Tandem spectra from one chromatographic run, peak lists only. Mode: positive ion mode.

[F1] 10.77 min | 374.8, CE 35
m/z	INTENSITY
222.9	430
290.7	10000

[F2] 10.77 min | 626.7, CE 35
m/z	INTENSITY
458.6	1696
542.5	10000

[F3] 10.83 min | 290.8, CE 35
m/z	INTENSITY
122.8	285
206.7	10000

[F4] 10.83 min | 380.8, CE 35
m/z	INTENSITY
212.8	282
296.7	10000

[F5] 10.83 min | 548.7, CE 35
m/z	INTENSITY
380.7	2253
464.6	10000

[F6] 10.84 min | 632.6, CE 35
m/z	INTENSITY
380.7	882
464.6	3347
548.4	10000

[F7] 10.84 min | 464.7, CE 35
m/z	INTENSITY
380.7	10000

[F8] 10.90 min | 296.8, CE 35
m/z	INTENSITY
212.7	10000

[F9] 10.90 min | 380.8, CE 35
m/z	INTENSITY
212.9	220
296.7	10000

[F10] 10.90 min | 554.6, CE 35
m/z	INTENSITY
470.6	10000
512.7	519

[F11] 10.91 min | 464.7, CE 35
m/z	INTENSITY
380.7	10000

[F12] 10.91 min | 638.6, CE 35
m/z	INTENSITY
470.7	579
554.5	10000
596.4	248

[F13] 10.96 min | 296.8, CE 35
m/z	INTENSITY
212.8	10000

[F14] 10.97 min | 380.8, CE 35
m/z	INTENSITY
296.7	10000

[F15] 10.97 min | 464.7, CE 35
m/z	INTENSITY
380.7	10000

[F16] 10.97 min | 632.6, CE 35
m/z	INTENSITY
380.8	867
464.6	3481
548.5	10000

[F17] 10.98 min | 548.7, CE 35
m/z	INTENSITY
380.7	2408
464.6	10000

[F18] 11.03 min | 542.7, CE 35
m/z	INTENSITY
290.8	1128
374.6	700
457.9	743
458.6	10000
482.7	330

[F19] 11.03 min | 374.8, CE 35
m/z	INTENSITY
212.8	274
290.7	10000
314.9	1361
357.0	1951

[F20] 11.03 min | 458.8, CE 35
m/z	INTENSITY
206.8	1444
290.8	10000
338.7	220
374.2	526
374.8	6050
398.8	997

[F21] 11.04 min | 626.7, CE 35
m/z	INTENSITY
458.5	1666
520.6	495
542.5	10000

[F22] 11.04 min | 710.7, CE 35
m/z	INTENSITY
290.8	340
458.1	215
458.7	1428
542.5	10000
544.5	482
574.4	291
580.9	211
604.4	1122
623.9	328
625.8	3062
626.7	4541
646.4	319
650.6	525
664.5	445

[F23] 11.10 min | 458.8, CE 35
m/z	INTENSITY
206.9	1449
290.7	10000
338.7	424
374.8	6978
398.8	2522

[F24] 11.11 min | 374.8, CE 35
m/z	INTENSITY
212.9	396
254.9	267
290.7	10000
314.9	2607
357.0	784

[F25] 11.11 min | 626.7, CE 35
m/z	INTENSITY
458.5	1449
460.7	516
520.5	1740
542.5	10000
566.6	606
580.5	530

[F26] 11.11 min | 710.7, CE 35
m/z	INTENSITY
290.8	471
374.5	302
458.5	2235
541.9	989
542.5	10000
544.5	916
574.6	386
590.6	387
604.4	3613
625.4	503
626.5	5645
646.4	665
650.6	1478
664.4	801

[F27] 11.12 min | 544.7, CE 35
m/z	INTENSITY
290.7	740
292.8	964
374.6	347
376.7	621
424.8	206
438.7	305
458.6	2423
460.0	3679
460.6	10000
483.8	359
484.8	975

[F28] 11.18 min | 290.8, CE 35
m/z	INTENSITY
122.8	233
206.8	10000

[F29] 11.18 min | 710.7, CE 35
m/z	INTENSITY
290.8	483
374.8	250
458.0	209
458.7	1824
542.5	10000
544.6	397
604.5	1271
625.9	964
626.5	3472
646.4	371
650.6	399
664.6	309

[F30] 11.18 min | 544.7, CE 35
m/z	INTENSITY
290.8	597
292.8	942
374.7	347
376.7	530
458.6	2017
459.9	2250
460.5	10000
484.8	410

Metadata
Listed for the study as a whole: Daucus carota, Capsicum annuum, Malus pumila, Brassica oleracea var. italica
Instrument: LTQ-FT (Thermo Fisher Scientific)
Sample: isolate: KDRI2022_SE62_KP008; organism: Capsicum annuum; tissue: fruit
Data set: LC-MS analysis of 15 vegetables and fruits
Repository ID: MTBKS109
